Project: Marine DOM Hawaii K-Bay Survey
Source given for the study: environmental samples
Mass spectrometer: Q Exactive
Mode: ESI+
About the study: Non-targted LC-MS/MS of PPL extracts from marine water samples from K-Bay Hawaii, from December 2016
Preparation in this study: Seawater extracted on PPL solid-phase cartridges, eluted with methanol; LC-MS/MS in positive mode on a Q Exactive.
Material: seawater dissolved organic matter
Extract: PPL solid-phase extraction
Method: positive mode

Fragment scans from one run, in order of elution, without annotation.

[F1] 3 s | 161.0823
* 78.034 [2]
* 79.029 [10]
* 80.050 [2]
* 92.050 [11]
* 93.045 [68]
* 94.040 [3]
* 94.048 [4]
* 95.060 [22]
* 96.044 [25]
* 105.045 [5]
* 105.070 [2]
* 107.061 [6]
* 108.056 [7]
* 110.060 [5]
* 111.055 [12]
* 119.060 [20]
* 120.056 [98]
* 121.064 [26]
* 122.067 [2]
* 133.102 [2]
* 134.071 [20]
* 135.054 [1]
* 135.075 [2]
* 136.051 [2]
* 144.056 [2]
* 161.083 [100]

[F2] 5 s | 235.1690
* 81.109 [2]
* 179.107 [26]
* 179.844 [3]
* 235.169 [100]

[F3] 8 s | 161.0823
* 78.034 [2]
* 79.029 [12]
* 79.042 [2]
* 80.050 [1]
* 81.045 [2]
* 91.029 [1]
* 92.049 [9]
* 93.045 [62]
* 94.040 [3]
* 94.048 [2]
* 94.053 [2]
* 95.060 [23]
* 96.044 [25]
* 105.045 [5]
* 105.070 [1]
* 107.060 [4]
* 108.056 [6]
* 110.060 [2]
* 111.055 [14]
* 119.060 [20]
* 120.056 [100]
* 121.040 [1]
* 121.064 [23]
* 122.067 [2]
* 133.101 [1]
* 134.071 [19]
* 135.075 [1]
* 136.051 [4]
* 137.059 [2]
* 144.056 [2]
* 146.059 [2]
* 161.083 [99]

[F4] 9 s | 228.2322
* 124.003 [2]
* 129.913 [1]
* 142.130 [2]
* 228.232 [100]

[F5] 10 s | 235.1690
* 152.164 [3]
* 179.107 [19]
* 235.169 [100]

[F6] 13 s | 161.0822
* 78.034 [1]
* 79.029 [11]
* 79.042 [2]
* 80.050 [2]
* 81.045 [1]
* 84.045 [1]
* 92.050 [9]
* 93.045 [61]
* 94.040 [4]
* 94.048 [2]
* 94.053 [2]
* 95.060 [17]
* 96.045 [23]
* 97.048 [1]
* 105.045 [2]
* 107.061 [5]
* 108.056 [5]
* 110.060 [4]
* 111.055 [8]
* 119.060 [18]
* 120.056 [81]
* 121.064 [23]
* 122.067 [3]
* 128.959 [1]
* 134.071 [19]
* 136.051 [4]
* 137.059 [1]
* 144.055 [1]
* 146.059 [2]
* 161.083 [100]

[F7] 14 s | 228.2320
* 77.190 [2]
* 106.967 [2]
* 112.109 [2]
* 128.394 [2]
* 151.354 [2]
* 158.288 [2]
* 163.706 [2]
* 228.232 [100]

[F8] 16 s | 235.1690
* 81.070 [3]
* 154.031 [3]
* 179.107 [27]
* 235.169 [100]

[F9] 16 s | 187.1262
* 83.086 [12]
* 88.022 [100]
* 108.883 [5]
* 187.126 [29]

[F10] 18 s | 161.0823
* 78.034 [1]
* 79.029 [12]
* 80.050 [5]
* 81.045 [1]
* 92.050 [11]
* 93.045 [60]
* 94.040 [2]
* 94.048 [2]
* 94.053 [2]
* 95.060 [21]
* 96.044 [21]
* 105.045 [2]
* 107.060 [7]
* 108.056 [6]
* 110.060 [2]
* 111.056 [8]
* 119.061 [19]
* 119.087 [1]
* 120.056 [87]
* 121.040 [1]
* 121.064 [25]
* 122.067 [2]
* 134.071 [18]
* 135.067 [2]
* 136.051 [2]
* 137.059 [2]
* 138.067 [1]
* 144.055 [2]
* 161.083 [100]

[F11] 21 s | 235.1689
* 119.085 [4]
* 143.021 [4]
* 179.107 [28]
* 235.169 [100]

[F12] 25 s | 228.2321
* 80.910 [2]
* 87.044 [2]
* 89.926 [2]
* 111.904 [2]
* 116.107 [2]
* 161.805 [2]
* 225.192 [2]
* 228.232 [100]

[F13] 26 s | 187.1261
* 83.086 [11]
* 83.873 [5]
* 88.022 [100]
* 187.126 [55]

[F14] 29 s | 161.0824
* 79.029 [11]
* 92.050 [5]
* 93.045 [56]
* 94.040 [3]
* 94.048 [4]
* 94.053 [3]
* 95.060 [18]
* 96.044 [25]
* 105.034 [4]
* 107.061 [6]
* 108.056 [5]
* 111.055 [10]
* 119.060 [17]
* 120.056 [91]
* 121.064 [28]
* 122.067 [2]
* 133.065 [3]
* 133.101 [3]
* 134.071 [21]
* 161.082 [100]

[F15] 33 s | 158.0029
* 78.997 [11]
* 97.008 [41]
* 106.992 [49]
* 112.967 [3]
* 117.959 [2]
* 125.002 [100]
* 125.961 [1]
* 126.006 [2]
* 128.951 [5]
* 130.008 [1]
* 135.945 [2]
* 146.961 [3]
* 148.018 [2]
* 153.956 [2]
* 158.003 [2]

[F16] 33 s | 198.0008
* 78.997 [3]
* 84.960 [5]
* 97.008 [10]
* 100.076 [1]
* 102.970 [1]
* 106.992 [32]
* 115.964 [2]
* 125.003 [66]
* 148.019 [1]
* 156.975 [7]
* 158.003 [34]
* 174.985 [100]
* 175.985 [7]
* 176.013 [21]
* 179.990 [4]
* 198.001 [34]

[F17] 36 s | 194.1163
* 97.029 [4]
* 107.049 [5]
* 107.960 [3]
* 108.961 [15]
* 109.959 [100]
* 127.969 [2]
* 130.017 [4]
* 135.044 [52]
* 136.048 [5]
* 146.063 [3]
* 151.086 [3]
* 152.951 [4]
* 153.948 [21]
* 162.077 [3]
* 166.971 [2]
* 170.961 [3]
* 171.959 [20]
* 176.092 [1]
* 178.089 [1]
* 194.117 [86]

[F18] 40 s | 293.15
* 84.081 [2]
* 85.029 [4]
* 86.097 [3]
* 87.044 [2]
* 96.081 [2]
* 99.044 [3]
* 110.060 [2]
* 111.044 [3]
* 120.081 [4]
* 138.055 [2]
* 162.090 [2]
* 166.087 [3]
* 188.107 [3]
* 202.086 [3]
* 204.102 [2]
* 206.102 [2]
* 230.118 [7]
* 232.097 [2]
* 234.113 [2]
* 247.111 [3]
* 247.144 [6]
* 248.090 [3]
* 248.128 [6]
* 249.124 [3]
* 258.113 [5]
* 261.122 [6]
* 262.103 [4]
* 262.130 [4]
* 275.103 [5]
* 275.139 [23]
* 276.088 [5]
* 276.121 [34]
* 276.159 [3]
* 276.196 [3]
* 277.118 [3]
* 293.150 [100]

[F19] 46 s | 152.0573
* 78.997 [2]
* 79.054 [1]
* 84.960 [1]
* 92.900 [1]
* 93.013 [2]
* 97.008 [6]
* 99.003 [5]
* 102.022 [1]
* 107.086 [1]
* 107.960 [4]
* 108.961 [1]
* 109.051 [1]
* 110.035 [4]
* 111.023 [21]
* 111.044 [2]
* 113.019 [5]
* 120.024 [3]
* 120.878 [1]
* 121.008 [3]
* 124.076 [1]
* 124.112 [1]
* 125.003 [2]
* 125.039 [7]
* 125.060 [2]
* 128.045 [3]
* 128.989 [3]
* 129.021 [2]
* 130.017 [2]
* 134.039 [1]
* 134.060 [1]
* 135.030 [2]
* 137.990 [4]
* 138.034 [6]
* 139.019 [5]
* 139.035 [6]
* 152.057 [100]

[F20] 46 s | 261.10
* 84.960 [15]
* 97.028 [16]
* 111.044 [18]
* 113.035 [15]
* 123.080 [15]
* 126.055 [100]
* 136.063 [16]
* 139.087 [24]
* 140.071 [16]
* 142.050 [15]
* 142.086 [15]
* 152.071 [22]
* 154.050 [16]
* 154.086 [21]
* 159.014 [53]
* 167.071 [16]
* 168.066 [48]
* 170.081 [21]
* 171.113 [19]
* 174.985 [21]
* 184.097 [23]
* 189.002 [15]
* 200.067 [15]
* 201.124 [20]
* 202.107 [20]
* 205.122 [21]
* 215.016 [16]
* 216.103 [18]
* 219.134 [52]
* 219.174 [15]
* 220.119 [17]
* 229.031 [15]
* 230.102 [22]
* 243.135 [23]
* 244.094 [51]
* 256.939 [16]

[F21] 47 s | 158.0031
* 78.997 [9]
* 84.960 [8]
* 85.029 [1]
* 90.948 [1]
* 97.008 [41]
* 102.970 [2]
* 106.992 [43]
* 111.968 [1]
* 112.967 [1]
* 113.964 [2]
* 116.966 [1]
* 125.003 [100]
* 126.006 [2]
* 128.951 [3]
* 130.008 [1]
* 130.982 [2]
* 144.998 [1]
* 146.961 [3]
* 148.019 [2]
* 158.003 [2]

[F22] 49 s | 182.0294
* 80.945 [3]
* 85.029 [2]
* 90.948 [7]
* 97.969 [2]
* 105.963 [2]
* 108.958 [1]
* 109.065 [1]
* 112.967 [1]
* 113.964 [100]
* 115.039 [4]
* 116.966 [14]
* 123.044 [2]
* 123.080 [1]
* 123.945 [2]
* 124.076 [1]
* 128.951 [3]
* 130.982 [18]
* 131.954 [2]
* 131.974 [39]
* 133.050 [7]
* 137.060 [1]
* 141.959 [17]
* 144.998 [14]
* 145.998 [2]
* 146.961 [2]
* 148.977 [1]
* 149.962 [1]
* 154.908 [4]
* 154.982 [1]
* 156.998 [7]
* 159.013 [93]
* 159.969 [20]
* 160.014 [11]
* 164.071 [2]
* 168.014 [1]
* 175.009 [1]

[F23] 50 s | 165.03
* 78.997 [18]
* 85.028 [3]
* 87.044 [1]
* 88.953 [7]
* 91.054 [2]
* 97.008 [91]
* 105.070 [1]
* 106.963 [2]
* 106.992 [9]
* 109.102 [1]
* 111.023 [3]
* 119.086 [1]
* 120.081 [17]
* 120.965 [1]
* 121.973 [1]
* 124.076 [1]
* 124.087 [3]
* 125.003 [21]
* 128.986 [1]
* 129.012 [1]
* 134.060 [2]
* 137.039 [11]
* 138.055 [2]
* 138.091 [1]
* 142.967 [2]
* 143.003 [4]
* 146.961 [1]
* 147.023 [45]
* 148.017 [4]
* 148.027 [3]
* 148.076 [5]
* 151.018 [2]
* 151.938 [1]
* 165.034 [100]

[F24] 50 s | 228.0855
* 85.029 [4]
* 97.029 [11]
* 99.042 [10]
* 100.112 [4]
* 101.116 [7]
* 110.060 [12]
* 111.044 [7]
* 116.966 [10]
* 123.044 [8]
* 125.071 [4]
* 126.055 [9]
* 128.071 [8]
* 133.017 [7]
* 137.060 [7]
* 152.071 [8]
* 156.997 [15]
* 158.990 [8]
* 165.055 [7]
* 169.097 [12]
* 170.081 [10]
* 170.990 [18]
* 174.985 [80]
* 183.114 [9]
* 186.958 [16]
* 187.057 [4]
* 187.108 [4]
* 189.001 [100]
* 197.029 [8]
* 204.969 [17]
* 209.974 [4]
* 210.076 [4]
* 211.021 [8]
* 211.107 [9]
* 215.017 [41]
* 215.038 [5]
* 228.084 [40]

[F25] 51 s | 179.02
* 78.997 [3]
* 84.960 [100]
* 85.029 [14]
* 97.008 [14]
* 97.029 [3]
* 99.044 [2]
* 102.970 [21]
* 104.985 [3]
* 105.034 [7]
* 106.992 [2]
* 111.023 [15]
* 114.971 [3]
* 115.006 [3]
* 120.081 [3]
* 120.878 [8]
* 120.981 [7]
* 121.008 [3]
* 125.002 [5]
* 127.039 [7]
* 128.986 [4]
* 132.979 [5]
* 133.017 [27]
* 137.039 [2]
* 139.018 [5]
* 143.002 [3]
* 145.050 [5]
* 147.023 [9]
* 150.990 [2]
* 151.028 [22]
* 157.018 [23]
* 161.012 [31]
* 162.016 [2]
* 162.091 [2]
* 165.034 [20]
* 174.985 [11]
* 179.023 [34]

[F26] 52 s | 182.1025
* 80.945 [4]
* 85.029 [3]
* 87.044 [2]
* 88.953 [2]
* 90.948 [7]
* 95.049 [1]
* 97.028 [2]
* 97.969 [2]
* 105.935 [2]
* 108.958 [1]
* 113.964 [89]
* 115.039 [6]
* 116.966 [15]
* 123.044 [1]
* 123.945 [2]
* 128.986 [1]
* 130.982 [16]
* 131.954 [2]
* 131.974 [36]
* 132.066 [1]
* 133.049 [11]
* 137.060 [1]
* 141.003 [1]
* 141.959 [16]
* 143.002 [2]
* 144.961 [1]
* 144.997 [13]
* 145.998 [2]
* 149.961 [1]
* 154.982 [2]
* 156.998 [8]
* 157.998 [1]
* 159.013 [100]
* 159.969 [18]
* 160.014 [11]
* 175.008 [2]

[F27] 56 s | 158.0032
* 78.997 [11]
* 90.948 [1]
* 97.008 [39]
* 106.992 [45]
* 125.002 [100]
* 125.961 [1]
* 126.006 [2]
* 128.951 [6]
* 130.008 [1]
* 135.945 [3]
* 146.961 [4]
* 148.019 [2]
* 153.956 [2]
* 158.003 [2]

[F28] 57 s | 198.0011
* 78.997 [3]
* 93.070 [1]
* 95.049 [1]
* 97.008 [11]
* 100.076 [5]
* 106.992 [36]
* 111.044 [2]
* 112.076 [1]
* 121.028 [2]
* 125.003 [70]
* 125.060 [1]
* 126.956 [1]
* 130.008 [2]
* 138.055 [2]
* 139.039 [2]
* 139.086 [1]
* 140.071 [2]
* 152.070 [2]
* 153.054 [2]
* 154.086 [2]
* 156.975 [7]
* 157.097 [3]
* 158.003 [40]
* 163.076 [2]
* 166.086 [2]
* 168.975 [2]
* 174.985 [100]
* 175.985 [6]
* 176.013 [25]
* 179.990 [4]
* 180.066 [2]
* 181.098 [2]
* 184.969 [4]
* 198.001 [31]

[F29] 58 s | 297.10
* 83.049 [21]
* 97.028 [29]
* 99.044 [21]
* 110.060 [21]
* 111.044 [24]
* 112.076 [24]
* 124.076 [21]
* 127.039 [27]
* 136.076 [26]
* 139.039 [30]
* 145.065 [22]
* 152.071 [24]
* 154.049 [21]
* 163.076 [44]
* 164.071 [23]
* 170.129 [100]
* 180.065 [24]
* 190.085 [32]
* 191.107 [23]
* 192.102 [23]
* 206.081 [21]
* 234.077 [54]
* 234.113 [26]
* 235.107 [54]
* 238.069 [40]
* 238.108 [28]
* 251.102 [57]
* 252.086 [67]
* 252.124 [21]
* 253.119 [56]
* 262.071 [28]
* 279.101 [86]
* 279.134 [72]
* 280.079 [84]
* 280.125 [83]
* 281.114 [65]

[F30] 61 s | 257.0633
* 83.050 [2]
* 84.081 [1]
* 86.060 [1]
* 98.060 [2]
* 105.070 [2]
* 110.060 [2]
* 112.087 [2]
* 124.076 [1]
* 128.071 [2]
* 131.086 [1]
* 136.076 [1]
* 137.060 [1]
* 138.055 [1]
* 140.071 [1]
* 141.055 [1]
* 151.076 [2]
* 152.071 [2]
* 165.091 [1]
* 171.023 [5]
* 178.086 [2]
* 184.096 [1]
* 189.034 [2]
* 193.049 [2]
* 194.081 [2]
* 195.125 [2]
* 198.112 [1]
* 212.092 [3]
* 212.128 [1]
* 213.124 [2]
* 215.103 [2]
* 222.077 [1]
* 234.952 [53]
* 239.105 [2]
* 240.087 [5]
* 252.963 [3]
* 257.063 [100]

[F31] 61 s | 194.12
* 85.029 [2]
* 86.096 [2]
* 89.060 [52]
* 93.070 [1]
* 95.049 [2]
* 99.044 [1]
* 107.049 [5]
* 107.070 [3]
* 107.086 [1]
* 109.959 [1]
* 121.065 [1]
* 121.101 [1]
* 124.076 [1]
* 133.086 [13]
* 135.044 [48]
* 136.047 [6]
* 136.076 [2]
* 138.066 [1]
* 141.970 [2]
* 149.060 [3]
* 149.096 [3]
* 150.091 [2]
* 151.097 [1]
* 153.016 [3]
* 153.103 [1]
* 163.087 [1]
* 166.087 [1]
* 166.971 [1]
* 170.973 [3]
* 171.027 [9]
* 173.006 [3]
* 175.119 [1]
* 176.071 [2]
* 176.106 [4]
* 177.103 [3]
* 194.117 [100]

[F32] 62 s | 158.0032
* 78.997 [11]
* 88.969 [3]
* 90.948 [3]
* 97.008 [41]
* 106.992 [47]
* 107.950 [3]
* 114.971 [1]
* 125.003 [100]
* 125.961 [3]
* 126.006 [1]
* 128.951 [14]
* 130.008 [1]
* 135.945 [7]
* 146.961 [10]
* 148.019 [2]
* 153.956 [5]
* 158.003 [2]

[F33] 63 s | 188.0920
* 81.070 [3]
* 82.065 [5]
* 83.049 [21]
* 84.045 [100]
* 85.029 [38]
* 85.048 [6]
* 86.032 [3]
* 86.060 [13]
* 86.097 [7]
* 87.044 [7]
* 95.050 [2]
* 96.044 [5]
* 97.028 [5]
* 98.060 [2]
* 99.044 [3]
* 100.076 [7]
* 102.055 [4]
* 110.060 [14]
* 111.044 [37]
* 112.047 [3]
* 114.055 [13]
* 124.076 [3]
* 125.060 [3]
* 126.055 [21]
* 128.071 [59]
* 129.055 [15]
* 129.074 [5]
* 142.087 [4]
* 143.071 [1]
* 146.081 [24]
* 152.071 [5]
* 156.066 [8]
* 165.982 [2]
* 170.081 [20]
* 171.085 [2]
* 188.092 [30]

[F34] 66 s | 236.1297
* 84.045 [1]
* 84.960 [2]
* 85.029 [2]
* 87.044 [3]
* 97.029 [1]
* 99.044 [1]
* 110.060 [2]
* 111.044 [3]
* 120.081 [5]
* 138.054 [2]
* 146.060 [26]
* 162.092 [1]
* 167.034 [1]
* 168.066 [1]
* 169.933 [6]
* 174.091 [1]
* 176.107 [4]
* 177.090 [2]
* 178.086 [1]
* 183.912 [9]
* 184.969 [4]
* 191.082 [2]
* 192.102 [4]
* 201.923 [10]
* 203.938 [5]
* 204.086 [3]
* 212.965 [10]
* 213.923 [39]
* 218.118 [7]
* 219.077 [4]
* 219.114 [7]
* 219.150 [1]
* 219.933 [2]
* 220.096 [5]
* 231.934 [7]
* 236.128 [100]

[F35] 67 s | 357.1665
* 83.073 [1]
* 85.029 [1]
* 87.044 [1]
* 96.081 [1]
* 113.083 [1]
* 130.087 [2]
* 139.099 [1]
* 156.102 [3]
* 164.107 [1]
* 192.102 [1]
* 198.113 [1]
* 210.113 [1]
* 211.107 [1]
* 211.123 [1]
* 222.113 [1]
* 223.145 [2]
* 225.137 [3]
* 239.139 [3]
* 240.143 [1]
* 242.102 [1]
* 254.163 [19]
* 255.166 [3]
* 267.134 [1]
* 268.117 [1]
* 286.129 [1]
* 294.097 [1]
* 298.152 [2]
* 322.090 [1]
* 323.077 [1]
* 323.114 [1]
* 339.114 [1]
* 340.102 [2]
* 341.090 [1]
* 342.143 [1]
* 357.166 [100]

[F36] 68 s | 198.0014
* 78.997 [3]
* 93.070 [1]
* 97.008 [11]
* 100.076 [4]
* 106.992 [31]
* 107.085 [1]
* 109.065 [1]
* 110.060 [1]
* 111.044 [1]
* 112.076 [1]
* 121.029 [1]
* 124.076 [1]
* 125.003 [68]
* 126.956 [2]
* 135.081 [1]
* 138.091 [1]
* 139.040 [1]
* 139.087 [1]
* 140.071 [3]
* 144.966 [2]
* 148.019 [1]
* 153.055 [2]
* 153.102 [2]
* 156.975 [7]
* 157.097 [9]
* 158.003 [35]
* 166.087 [2]
* 171.114 [1]
* 174.985 [100]
* 175.985 [6]
* 176.014 [21]
* 179.991 [4]
* 181.098 [3]
* 198.001 [36]

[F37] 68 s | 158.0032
* 78.997 [10]
* 88.969 [3]
* 90.948 [4]
* 97.008 [40]
* 106.992 [46]
* 107.951 [3]
* 114.972 [1]
* 125.003 [100]
* 125.961 [4]
* 126.006 [2]
* 128.951 [18]
* 130.008 [1]
* 135.945 [9]
* 146.961 [12]
* 148.019 [2]
* 153.956 [6]
* 158.003 [2]

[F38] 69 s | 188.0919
* 75.044 [4]
* 82.066 [8]
* 83.049 [23]
* 84.045 [52]
* 84.960 [4]
* 85.028 [10]
* 85.048 [2]
* 86.060 [18]
* 86.097 [10]
* 87.044 [6]
* 95.049 [4]
* 96.044 [9]
* 97.028 [11]
* 97.065 [2]
* 98.060 [5]
* 99.044 [3]
* 100.076 [12]
* 110.060 [20]
* 111.044 [44]
* 112.047 [4]
* 114.055 [20]
* 124.076 [2]
* 125.060 [5]
* 126.055 [32]
* 128.071 [100]
* 129.055 [11]
* 129.074 [11]
* 137.987 [2]
* 140.071 [4]
* 142.087 [3]
* 146.081 [39]
* 152.071 [8]
* 156.066 [16]
* 170.081 [31]
* 171.084 [2]
* 188.092 [32]

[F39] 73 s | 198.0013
* 78.997 [2]
* 83.049 [1]
* 93.070 [1]
* 97.008 [10]
* 100.076 [5]
* 106.992 [29]
* 111.044 [2]
* 122.060 [1]
* 125.003 [62]
* 126.955 [3]
* 138.091 [1]
* 139.039 [1]
* 139.086 [1]
* 140.071 [2]
* 144.967 [1]
* 153.054 [1]
* 153.092 [1]
* 153.103 [2]
* 156.975 [7]
* 157.097 [5]
* 158.003 [29]
* 166.086 [2]
* 174.985 [100]
* 175.984 [6]
* 176.013 [18]
* 179.990 [4]
* 180.101 [1]
* 181.099 [3]
* 198.001 [33]

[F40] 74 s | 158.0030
* 78.997 [10]
* 88.969 [4]
* 89.940 [1]
* 90.948 [4]
* 97.008 [40]
* 106.992 [45]
* 107.950 [4]
* 114.971 [2]
* 125.002 [100]
* 125.961 [5]
* 126.006 [2]
* 128.951 [21]
* 130.008 [1]
* 135.945 [10]
* 146.961 [14]
* 148.018 [2]
* 153.956 [8]
* 158.003 [2]
